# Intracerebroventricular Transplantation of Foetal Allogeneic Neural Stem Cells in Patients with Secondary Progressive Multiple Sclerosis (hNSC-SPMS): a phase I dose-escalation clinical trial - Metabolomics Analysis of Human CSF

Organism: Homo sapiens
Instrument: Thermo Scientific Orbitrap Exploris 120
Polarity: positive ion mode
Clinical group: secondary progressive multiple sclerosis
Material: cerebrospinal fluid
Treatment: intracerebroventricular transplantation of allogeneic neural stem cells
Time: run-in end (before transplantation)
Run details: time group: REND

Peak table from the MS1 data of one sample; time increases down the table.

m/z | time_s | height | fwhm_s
135.102 | 108 | 1.0e5 | 1
167.107 | 108 | 4.8e4 | 4
111.039 | 108 | 4.7e4 | 7
432.280 | 109 | 8.2e5 | 1
437.236 | 109 | 4.7e5 | 1
215.089 | 109 | 2.2e5 | 1
208.094 | 109 | 1.2e5 | 2
835.920 | 109 | 8.4e5 | 1
891.581 | 109 | 8.3e5 | 2
245.100 | 109 | 7.8e5 | 1
891.647 | 109 | 7.4e5 | 1
891.514 | 109 | 7.2e5 | 1
955.264 | 109 | 7.1e5 | 1
955.193 | 109 | 7.0e5 | 1
836.044 | 109 | 6.5e5 | 1
955.122 | 109 | 6.2e5 | 1
891.447 | 109 | 5.9e5 | 1
476.307 | 109 | 5.5e5 | 1
955.050 | 109 | 5.3e5 | 1
835.795 | 109 | 5.3e5 | 1
891.379 | 109 | 5.1e5 | 1
955.336 | 109 | 4.8e5 | 1
835.857 | 109 | 4.6e5 | 1
955.407 | 109 | 4.4e5 | 1
786.807 | 109 | 4.3e5 | 1
891.847 | 109 | 4.2e5 | 1
834.983 | 109 | 4.2e5 | 1
953.906 | 109 | 4.1e5 | 1
786.866 | 109 | 4.0e5 | 1
834.857 | 109 | 3.9e5 | 1
954.978 | 109 | 3.7e5 | 1
834.795 | 109 | 3.7e5 | 1
954.049 | 109 | 3.6e5 | 1
890.514 | 109 | 3.4e5 | 1
890.314 | 109 | 3.4e5 | 1
835.732 | 109 | 3.3e5 | 1
954.121 | 109 | 3.2e5 | 1
836.107 | 109 | 3.1e5 | 1
834.919 | 109 | 3.0e5 | 1
836.170 | 109 | 3.0e5 | 1
890.581 | 109 | 2.9e5 | 1
786.689 | 109 | 2.8e5 | 1
892.714 | 109 | 2.8e5 | 1
786.630 | 109 | 2.8e5 | 1
891.313 | 109 | 2.8e5 | 1
786.924 | 109 | 2.8e5 | 1
835.045 | 109 | 2.7e5 | 1
954.194 | 109 | 2.5e5 | 1
891.914 | 109 | 2.0e5 | 1
787.043 | 109 | 1.9e5 | 1
955.549 | 109 | 1.6e5 | 1
953.763 | 109 | 1.5e5 | 2
785.748 | 109 | 1.4e5 | 1
953.835 | 109 | 1.4e5 | 1
892.981 | 109 | 1.0e5 | 1
743.096 | 109 | 1.0e5 | 1
112.520 | 109 | 7.6e4 | 3
253.165 | 109 | 6.3e5 | 1
182.115 | 109 | 3.4e5 | 1
890.447 | 109 | 3.1e5 | 1
892.778 | 109 | 1.6e5 | 2
954.408 | 109 | 1.3e5 | 1
319.173 | 110 | 8.1e5 | 1
287.100 | 110 | 5.9e5 | 1
259.115 | 110 | 3.9e5 | 2
132.045 | 110 | 2.7e5 | 1
201.110 | 110 | 2.4e5 | 2
237.133 | 110 | 1.2e5 | 1
164.143 | 110 | 8.6e4 | 1
358.244 | 110 | 7.6e5 | 1
260.186 | 110 | 3.9e5 | 1
459.257 | 110 | 2.5e5 | 2
737.732 | 110 | 2.4e5 | 1
347.168 | 110 | 1.5e5 | 2
737.621 | 110 | 1.5e5 | 2
342.212 | 110 | 1.1e5 | 1
829.949 | 110 | 1.0e5 | 1
170.469 | 110 | 6.8e4 | 4
333.152 | 110 | 8.0e5 | 1
185.128 | 110 | 4.2e5 | 1
303.141 | 110 | 3.6e5 | 2
99.014 | 110 | 3.4e5 | 5
189.149 | 110 | 1.7e5 | 1
253.141 | 110 | 1.4e5 | 3
298.186 | 110 | 1.0e5 | 2
737.843 | 110 | 9.4e4 | 1
561.129 | 110 | 6.3e4 | 4
130.050 | 110 | 4.7e4 | 2
95.061 | 110 | 2.8e5 | 5
211.130 | 110 | 2.6e5 | 2
171.138 | 110 | 2.6e5 | 2
141.091 | 110 | 2.0e5 | 2
223.094 | 110 | 1.5e5 | 2
239.175 | 110 | 1.1e5 | 2
112.520 | 110 | 8.4e4 | 2
223.154 | 111 | 7.4e5 | 1
188.128 | 111 | 5.8e5 | 1
213.110 | 111 | 3.2e5 | 1
98.014 | 111 | 2.7e5 | 65
115.076 | 111 | 2.4e5 | 1
192.976 | 111 | 2.0e5 | 8
222.110 | 111 | 2.0e5 | 1
101.060 | 111 | 1.5e5 | 2
113.017 | 111 | 1.5e5 | 14
117.960 | 111 | 7.3e4 | 8
239.125 | 111 | 5.9e4 | 2
365.194 | 111 | 4.9e4 | 2
156.102 | 111 | 8.5e5 | 1
102.034 | 111 | 4.7e5 | 6
363.238 | 111 | 4.1e5 | 1
385.220 | 111 | 3.9e5 | 2
259.115 | 111 | 3.8e5 | 1
94.045 | 111 | 2.7e5 | 13
257.099 | 111 | 2.3e5 | 2
238.141 | 111 | 1.4e5 | 4
169.084 | 111 | 1.3e5 | 1
255.156 | 111 | 1.1e5 | 2
255.120 | 111 | 1.1e5 | 2
139.075 | 111 | 1.1e5 | 1
283.188 | 111 | 1.0e5 | 2
157.086 | 111 | 8.0e4 | 4
115.039 | 111 | 5.7e4 | 5
213.142 | 111 | 6.3e5 | 2
259.151 | 111 | 5.0e5 | 1
252.157 | 111 | 4.1e5 | 1
111.519 | 111 | 3.8e5 | 10
212.165 | 111 | 1.8e5 | 1
237.170 | 111 | 1.3e5 | 1
267.120 | 111 | 1.1e5 | 2
190.979 | 111 | 3.3e5 | 8
160.079 | 111 | 1.9e5 | 1
115.964 | 111 | 1.6e5 | 7
172.103 | 111 | 1.6e5 | 2
237.110 | 111 | 1.3e5 | 3
102.092 | 111 | 1.0e5 | 4
185.080 | 111 | 9.4e4 | 2
281.136 | 111 | 8.4e4 | 1
195.099 | 111 | 8.3e4 | 2
187.096 | 111 | 7.0e4 | 9
702.214 | 111 | 5.4e4 | 2
285.242 | 111 | 5.3e4 | 3
295.115 | 111 | 4.9e4 | 5
317.157 | 112 | 2.2e5 | 1
97.515 | 112 | 3.6e5 | 21
257.168 | 112 | 1.7e5 | 2
254.136 | 112 | 1.4e5 | 1
73.065 | 112 | 1.2e5 | 1
152.047 | 112 | 8.1e4 | 6
111.039 | 112 | 7.6e4 | 4
199.096 | 112 | 6.7e4 | 3
121.958 | 112 | 4.8e4 | 5
123.081 | 112 | 1.9e5 | 1
303.058 | 112 | 1.0e5 | 6
169.086 | 112 | 9.7e4 | 10
209.115 | 112 | 9.1e4 | 4
764.091 | 112 | 8.7e4 | 2
243.120 | 113 | 2.5e5 | 1
221.078 | 113 | 1.6e5 | 2
112.528 | 113 | 1.2e5 | 11
110.060 | 113 | 9.5e4 | 2
595.156 | 113 | 6.0e4 | 17
149.117 | 113 | 6.7e5 | 1
236.126 | 113 | 2.9e5 | 1
170.096 | 113 | 1.9e5 | 18
209.128 | 113 | 1.6e5 | 1
214.144 | 113 | 1.3e5 | 2
862.852 | 113 | 9.4e4 | 4
859.726 | 113 | 7.8e4 | 4
112.519 | 113 | 7.5e4 | 4
175.090 | 113 | 6.1e4 | 16
767.316 | 113 | 5.7e4 | 3
212.126 | 113 | 7.9e5 | 1
217.191 | 113 | 4.7e5 | 1
272.058 | 113 | 4.0e5 | 1
131.974 | 113 | 2.7e5 | 11
88.509 | 113 | 2.3e5 | 17
301.126 | 113 | 2.0e5 | 2
89.008 | 113 | 1.8e5 | 14
297.242 | 113 | 1.6e5 | 18
94.502 | 113 | 1.2e5 | 7
862.726 | 113 | 1.1e5 | 1
862.978 | 113 | 1.1e5 | 2
124.039 | 113 | 8.6e4 | 12
197.128 | 113 | 8.2e4 | 1
862.600 | 113 | 8.2e4 | 3
136.062 | 113 | 8.0e4 | 12
143.107 | 113 | 7.5e4 | 3
116.107 | 113 | 7.3e4 | 2
155.993 | 113 | 6.0e4 | 4
300.261 | 113 | 5.8e4 | 6
744.859 | 113 | 5.4e4 | 2
118.086 | 113 | 7.6e5 | 15
210.089 | 113 | 4.8e5 | 2
119.086 | 113 | 4.8e5 | 5
154.556 | 113 | 4.7e5 | 1
287.147 | 113 | 4.5e5 | 1
84.044 | 113 | 4.2e5 | 6
343.212 | 113 | 3.2e5 | 82
137.096 | 113 | 2.9e5 | 1
361.222 | 113 | 2.8e5 | 86
